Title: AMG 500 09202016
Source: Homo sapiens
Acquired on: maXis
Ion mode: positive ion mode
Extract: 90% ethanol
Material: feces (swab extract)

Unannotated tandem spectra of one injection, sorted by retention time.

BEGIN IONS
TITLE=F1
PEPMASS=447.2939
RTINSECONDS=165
89.0599 23
91.0531 19
128.0619 28
133.0903 32
149.0247 28
193.0496 18
237.0742 20
307.1054 18
445.2751 154
447.2920 999
END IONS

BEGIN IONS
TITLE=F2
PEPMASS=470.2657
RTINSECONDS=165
124.0773 79
133.0876 76
166.0858 122
211.1262 73
271.1432 100
344.1710 93
345.1801 464
346.1770 78
468.2528 95
470.2662 999
END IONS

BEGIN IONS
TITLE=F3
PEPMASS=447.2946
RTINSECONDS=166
131.0830 20
145.1019 27
155.0648 19
209.1273 20
239.0819 24
247.1335 20
323.0418 26
445.1957 24
445.2791 208
447.2923 999
END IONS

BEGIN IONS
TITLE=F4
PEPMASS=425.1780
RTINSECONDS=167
121.1001 95
163.1094 109
175.1319 111
215.1291 100
236.1311 93
334.0830 95
365.1589 207
387.2396 102
405.2630 96
425.1782 999
END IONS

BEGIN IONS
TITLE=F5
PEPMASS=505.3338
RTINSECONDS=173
133.0955 18
143.1046 18
159.1145 16
204.1387 13
329.2176 13
458.3126 18
485.2970 15
502.3236 14
503.3209 121
505.3332 999
END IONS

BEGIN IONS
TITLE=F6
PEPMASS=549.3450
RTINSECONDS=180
197.1076 47
225.1379 85
271.1430 44
285.1592 45
299.1761 390
300.1828 440
301.1889 121
425.2673 87
547.3307 91
549.3448 999
END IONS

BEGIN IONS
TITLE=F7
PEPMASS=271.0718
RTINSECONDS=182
78.0339 133
80.0471 50
106.0284 446
124.0400 999
125.0434 80
130.0683 42
140.0397 42
229.0568 59
230.0624 81
269.1586 48
END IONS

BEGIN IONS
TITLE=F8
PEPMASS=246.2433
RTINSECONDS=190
97.1015 65
121.0631 33
123.0982 69
151.0737 57
184.2098 146
185.1534 63
226.2173 48
227.2181 337
229.1846 50
246.2410 999
END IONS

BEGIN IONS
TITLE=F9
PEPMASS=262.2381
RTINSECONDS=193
86.0698 71
143.0685 82
150.1026 76
174.0220 78
174.1396 73
179.1449 78
214.2113 220
215.0961 92
260.2260 101
262.2350 999
END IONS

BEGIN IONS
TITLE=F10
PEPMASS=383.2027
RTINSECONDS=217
83.0101 45
107.0842 46
125.0944 93
149.1333 45
155.0691 72
185.1171 53
323.1860 104
332.0767 54
381.2229 47
383.2023 999
END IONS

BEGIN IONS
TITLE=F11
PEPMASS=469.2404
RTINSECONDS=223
107.0858 126
133.0996 104
173.1353 111
185.1270 95
205.1680 111
211.1448 99
409.2191 160
423.3212 95
451.3203 112
469.2394 999
END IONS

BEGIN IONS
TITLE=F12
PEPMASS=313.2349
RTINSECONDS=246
86.0975 38
112.0750 91
115.0550 28
141.0710 104
169.0656 103
197.0603 28
199.0773 30
227.0691 174
228.0752 33
313.2349 999
END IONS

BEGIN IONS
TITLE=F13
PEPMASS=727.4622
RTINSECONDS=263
133.0819 21
425.2683 22
485.2901 49
545.3088 48
605.3321 31
641.3527 45
665.3525 20
724.3953 25
725.3720 301
727.4615 999
END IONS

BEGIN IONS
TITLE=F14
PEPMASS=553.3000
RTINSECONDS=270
119.0843 35
121.1000 31
133.0851 32
133.1002 38
231.2127 35
373.2383 36
433.2586 65
493.2694 118
551.3542 711
553.2971 999
END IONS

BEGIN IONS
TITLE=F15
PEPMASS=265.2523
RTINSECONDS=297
83.0858 213
93.0707 80
95.0855 258
97.1012 239
109.1010 177
111.1151 135
121.1016 221
135.1174 192
247.2428 405
265.2503 999
END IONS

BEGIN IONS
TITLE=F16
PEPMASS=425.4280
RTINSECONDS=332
109.1142 226
119.0996 153
123.1311 314
135.1328 155
147.1335 141
203.2034 167
207.1989 136
217.2203 212
407.4146 264
425.4279 999
END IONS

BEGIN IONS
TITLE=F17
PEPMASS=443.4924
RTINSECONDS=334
95.1076 156
133.1326 178
135.1487 177
189.2082 208
203.2268 307
207.2227 337
217.2459 177
407.4634 192
425.4785 595
443.4926 999
END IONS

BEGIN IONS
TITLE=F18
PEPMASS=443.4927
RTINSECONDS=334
133.1322 160
135.1488 202
189.2084 168
203.2275 303
207.2227 292
217.2452 167
407.4628 215
425.4778 609
426.4792 145
443.4921 999
END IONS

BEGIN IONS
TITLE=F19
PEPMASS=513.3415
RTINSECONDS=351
89.0591 8
95.0901 11
142.0277 10
231.0857 11
275.1110 64
311.2969 39
312.2990 8
343.2581 7
455.3344 37
513.3414 999
END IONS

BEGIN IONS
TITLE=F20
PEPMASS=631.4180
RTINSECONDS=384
87.0425 15
183.0857 18
200.0917 21
283.2634 14
553.4150 22
568.4227 24
569.4322 40
572.4712 17
629.4237 341
631.4184 999
END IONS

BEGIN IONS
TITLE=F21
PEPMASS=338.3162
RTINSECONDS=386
126.0630 39
224.1285 31
268.2985 611
269.3062 103
336.3013 58
338.3157 999
END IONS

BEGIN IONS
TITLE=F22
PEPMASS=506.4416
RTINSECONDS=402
105.0789 43
133.0859 65
283.2638 116
311.2957 999
312.3004 283
461.3798 112
462.3834 43
504.3353 62
504.3994 53
506.4414 164
END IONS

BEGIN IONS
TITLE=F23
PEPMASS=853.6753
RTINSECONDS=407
117.0907 10
283.2663 40
284.2670 31
311.2952 52
312.2937 14
808.0031 12
849.7211 21
850.7279 22
851.5171 11
853.6741 999
END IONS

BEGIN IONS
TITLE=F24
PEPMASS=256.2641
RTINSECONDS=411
84.0801 93
95.0519 62
207.0904 66
234.2115 44
256.2629 999
END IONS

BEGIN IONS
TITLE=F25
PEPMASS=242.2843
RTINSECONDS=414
163.1102 28
200.1099 64
242.2862 999
END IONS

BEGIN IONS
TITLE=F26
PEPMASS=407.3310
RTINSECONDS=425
85.1046 57
98.9847 999
116.9951 129
120.0457 52
133.0862 51
201.1281 53
202.1493 47
267.1736 67
304.1255 49
405.3192 203
END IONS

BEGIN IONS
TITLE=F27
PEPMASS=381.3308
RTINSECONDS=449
95.0479 56
107.0814 69
109.0996 87
119.0890 59
141.0551 71
161.1292 64
205.1983 64
331.3328 82
379.3038 61
381.3296 999
END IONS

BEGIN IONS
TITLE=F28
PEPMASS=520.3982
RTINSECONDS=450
149.0957 42
190.1241 65
191.1010 40
209.1156 66
250.1428 368
251.1483 59
278.1401 177
296.1481 125
408.2735 80
520.4003 999
END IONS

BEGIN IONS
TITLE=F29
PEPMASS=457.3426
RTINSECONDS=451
95.0866 34
131.0917 29
149.0990 29
175.1506 28
289.1527 104
311.2923 25
345.7799 27
454.3574 85
455.3578 59
457.3384 999
END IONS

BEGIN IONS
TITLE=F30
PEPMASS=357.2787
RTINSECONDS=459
95.0867 114
133.0986 105
135.1197 159
201.1631 107
203.1768 154
215.1833 103
229.1659 139
355.2534 197
355.3115 101
357.2755 999
END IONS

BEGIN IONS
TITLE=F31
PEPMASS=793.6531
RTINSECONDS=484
108.0853 20
117.0894 22
283.2610 33
284.2695 34
311.2937 58
312.3006 79
313.2997 14
790.5773 20
791.5502 19
793.6520 999
END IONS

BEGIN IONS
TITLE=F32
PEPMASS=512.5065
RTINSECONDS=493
142.0224 62
189.0889 211
242.2489 258
252.2720 144
270.2786 348
396.3560 56
476.4792 78
494.4920 999
495.4911 355
512.5049 287
END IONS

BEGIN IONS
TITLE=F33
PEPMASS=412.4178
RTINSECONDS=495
81.0709 250
83.0537 110
137.1352 99
151.0739 121
293.2524 99
351.1829 118
396.3995 107
410.3474 195
410.3736 225
412.4127 999
END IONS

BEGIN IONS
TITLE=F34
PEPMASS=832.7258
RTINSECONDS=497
117.0896 30
199.1671 52
283.2638 136
284.2633 37
299.1340 25
309.2809 26
311.2960 204
399.3595 55
829.6375 42
832.7250 999
END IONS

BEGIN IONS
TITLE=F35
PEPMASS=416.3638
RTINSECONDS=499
109.0965 47
123.0838 49
139.8426 54
150.0657 181
151.0758 999
152.0775 171
177.1690 47
191.1066 309
414.3507 746
416.3632 715
END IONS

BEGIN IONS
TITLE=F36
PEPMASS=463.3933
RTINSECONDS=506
95.0865 57
98.9842 999
115.0736 48
116.9960 159
135.0032 47
311.3020 78
427.3716 51
461.3459 96
461.3846 231
463.3888 218
END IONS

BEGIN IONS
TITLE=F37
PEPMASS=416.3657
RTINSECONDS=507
122.0755 47
123.0820 63
150.0687 197
151.0750 999
152.0800 172
177.0910 179
187.1113 49
191.1069 313
414.3824 93
416.3678 903
END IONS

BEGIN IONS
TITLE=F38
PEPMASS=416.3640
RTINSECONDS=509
122.0709 44
123.0796 154
150.0668 185
151.0755 999
152.0791 102
177.0917 55
191.1081 148
205.1267 70
414.3844 60
416.3656 871
END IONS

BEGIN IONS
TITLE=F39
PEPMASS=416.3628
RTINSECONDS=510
123.0789 82
150.0692 129
151.0753 999
152.0789 204
177.0899 99
191.1061 223
205.1247 62
414.3912 55
416.3653 843
END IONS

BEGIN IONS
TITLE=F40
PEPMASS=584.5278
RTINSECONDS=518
252.2686 227
270.2783 221
272.2596 117
306.1235 94
418.2499 145
506.4916 94
524.5047 999
525.5084 283
530.3774 122
566.5087 237
END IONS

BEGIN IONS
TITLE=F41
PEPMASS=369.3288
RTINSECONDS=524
172.0972 140
173.1048 235
185.1020 120
186.1147 270
187.1269 442
188.1364 105
199.1264 385
349.3053 102
367.3633 105
369.3301 999
END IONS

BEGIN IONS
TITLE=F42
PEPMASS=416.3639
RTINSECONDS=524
123.0797 48
150.0683 67
151.0752 660
152.0809 76
177.0906 80
191.1066 125
205.1228 49
416.3645 999
END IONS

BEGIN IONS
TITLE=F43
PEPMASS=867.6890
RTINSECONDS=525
227.2008 99
255.2313 92
256.2342 23
283.2606 73
297.2775 54
298.2835 46
311.2930 143
312.2974 56
863.7324 36
867.6906 999
END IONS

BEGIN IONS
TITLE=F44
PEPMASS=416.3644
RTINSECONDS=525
123.0806 43
150.0675 96
151.0755 652
152.0807 79
177.0907 54
191.1070 137
205.1223 39
416.3652 999
END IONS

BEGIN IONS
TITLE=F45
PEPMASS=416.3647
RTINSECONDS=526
123.0802 46
150.0666 86
151.0749 667
152.0804 69
177.0907 60
191.1063 123
205.1219 39
416.3641 999
END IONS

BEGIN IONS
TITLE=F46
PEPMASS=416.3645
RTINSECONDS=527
123.0807 39
150.0673 85
151.0752 613
152.0803 70
177.0907 41
191.1060 119
205.1224 39
416.3643 999
END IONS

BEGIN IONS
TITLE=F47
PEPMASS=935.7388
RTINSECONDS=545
255.2311 226
283.2629 999
284.2666 197
311.2943 192
312.2969 50
END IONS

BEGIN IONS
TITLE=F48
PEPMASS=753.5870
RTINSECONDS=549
255.2315 16
256.2337 11
283.2646 9
284.2648 6
312.2972 5
749.6268 32
750.6290 28
751.6330 8
753.5848 999
END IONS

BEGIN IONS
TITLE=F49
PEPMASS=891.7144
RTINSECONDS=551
255.2326 145
283.2636 999
284.2675 172
311.2940 134
END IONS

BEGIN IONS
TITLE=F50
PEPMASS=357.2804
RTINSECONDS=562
93.0723 200
109.0998 566
119.0878 157
133.0999 224
145.1035 295
147.1208 157
189.1688 166
215.1777 438
315.2324 171
357.2852 999
END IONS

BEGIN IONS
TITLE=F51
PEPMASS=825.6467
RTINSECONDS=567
255.2342 7
283.2661 10
284.2646 27
311.2948 6
312.2950 12
569.4020 14
821.6976 16
825.6449 999
END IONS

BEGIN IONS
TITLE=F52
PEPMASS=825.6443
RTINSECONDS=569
283.2639 25
284.2669 18
311.2963 5
821.6923 18
822.6990 9
825.6451 999
END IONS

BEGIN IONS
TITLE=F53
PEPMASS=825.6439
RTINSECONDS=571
256.2351 5
283.2649 25
284.2673 13
311.2935 5
569.4076 6
776.0139 5
821.6956 40
822.7009 6
825.6453 999
END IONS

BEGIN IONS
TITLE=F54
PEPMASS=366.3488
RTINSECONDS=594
109.0974 85
139.0738 85
282.3083 61
294.3158 69
296.3296 999
299.1117 41
324.3264 66
339.2034 58
366.3516 911
END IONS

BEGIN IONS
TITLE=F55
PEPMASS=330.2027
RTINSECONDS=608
81.0699 113
83.0590 117
124.0854 613
157.1022 107
165.1126 623
207.1220 999
208.1245 107
214.8776 140
230.1353 196
272.1603 127
END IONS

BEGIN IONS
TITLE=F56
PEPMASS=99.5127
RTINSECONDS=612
78.9994 110
86.1115 76
87.0057 369
88.0075 186
88.0703 97
89.0035 104
96.0083 311
96.8885 76
97.0107 999
97.1060 94
END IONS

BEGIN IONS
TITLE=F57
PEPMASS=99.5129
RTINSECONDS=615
84.0000 52
87.0048 650
87.0636 58
88.0050 161
88.0220 40
89.0029 42
96.0102 487
97.0102 999
97.0315 55
98.0018 61
END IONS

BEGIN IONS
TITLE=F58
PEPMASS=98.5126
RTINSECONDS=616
74.9351 76
78.0020 104
86.0053 152
87.0048 999
88.0040 107
88.9536 117
89.9510 98
95.0125 98
96.0088 288
97.0091 379
END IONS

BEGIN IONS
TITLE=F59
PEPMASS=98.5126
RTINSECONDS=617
74.9487 132
86.0051 205
87.0051 859
95.0135 147
96.0097 999
97.0091 236
END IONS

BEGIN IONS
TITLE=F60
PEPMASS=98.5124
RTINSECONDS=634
86.0056 126
87.0046 999
90.9491 60
95.0093 111
96.0100 474
END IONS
